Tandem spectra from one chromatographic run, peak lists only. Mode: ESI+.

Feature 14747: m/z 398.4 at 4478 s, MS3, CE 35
mass_to_charge = { 380.4, 158.1, 300.4, 282.3, 116.2, 265.3, 352.3 };
ab = { 100, 77, 19, 13, 8, 7, 2 };

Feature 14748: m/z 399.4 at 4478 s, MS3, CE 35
mass_to_charge = { 381.4, 158.0, 301.4, 159.0, 283.2, 115.8, 380.8, 353.3, 339.3, 209.3 };
ab = { 100, 60, 26, 18, 10, 6, 4, 3, 2, 2 };

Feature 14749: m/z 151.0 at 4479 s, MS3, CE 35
mass_to_charge = { 123.0, 65.3 };
ab = { 100, 46 };

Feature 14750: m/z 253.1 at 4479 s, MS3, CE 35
mass_to_charge = { 113.6, 237.1 };
ab = { 100, 53 };

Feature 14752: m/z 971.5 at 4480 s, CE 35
mass_to_charge = { 755.7, 641.8, 494.6, 601.0, 746.4, 837.4, 955.4, 582.1 };
ab = { 100, 96, 78, 37, 36, 34, 29, 20 };

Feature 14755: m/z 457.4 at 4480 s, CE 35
mass_to_charge = { 399.4, 400.3, 381.4, 398.4, 380.8, 382.4, 158.0, 159.1 };
ab = { 100, 20, 19, 13, 9, 4, 2, 2 };

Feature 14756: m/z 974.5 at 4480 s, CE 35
mass_to_charge = { 377.6, 602.6, 810.2, 956.6, 838.3, 424.4, 651.4 };
ab = { 100, 73, 61, 53, 52, 34, 22 };

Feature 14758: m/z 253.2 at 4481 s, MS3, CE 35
mass_to_charge = { 152.0, 56.2 };
ab = { 100, 73 };

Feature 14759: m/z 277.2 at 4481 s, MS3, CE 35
mass_to_charge = { 259.3, 163.1, 241.3, 221.2, 217.3, 193.3, 207.2, 135.0, 231.2, 149.1, 177.2, 235.3, 133.0, 188.9, 179.0, 161.0, 165.1, 145.0, 173.2, 215.5, 195.3, 219.2, 157.0, 187.4, 107.1, 175.0, 119.0, 121.1 };
ab = { 100, 20, 20, 18, 14, 13, 12, 12, 10, 8, 7, 6, 6, 6, 6, 5, 5, 4, 4, 4, 4, 3, 3, 3, 3, 2, 2, 2 };

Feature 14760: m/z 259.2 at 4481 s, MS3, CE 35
mass_to_charge = { 241.3, 201.5, 160.8, 189.0, 123.2, 159.2, 175.1, 198.9, 145.2 };
ab = { 100, 14, 13, 13, 10, 9, 7, 5, 3 };

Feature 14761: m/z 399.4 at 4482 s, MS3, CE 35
mass_to_charge = { 381.4, 158.1, 159.0, 301.2, 283.4, 300.4, 353.2 };
ab = { 100, 62, 23, 21, 16, 10, 4 };

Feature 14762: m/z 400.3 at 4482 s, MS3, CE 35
mass_to_charge = { 382.5, 159.9, 158.7, 301.3, 267.3, 302.1, 158.0, 115.9, 380.5, 282.5, 283.4 };
ab = { 100, 16, 15, 14, 13, 12, 11, 9, 9, 5, 3 };

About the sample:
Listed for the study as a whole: food metagenome, blank sample
MS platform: LTQ-FT (Thermo Fisher Scientific)
Run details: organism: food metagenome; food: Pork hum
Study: Untargeted metabolome analysis of foods using LC-MS (1)
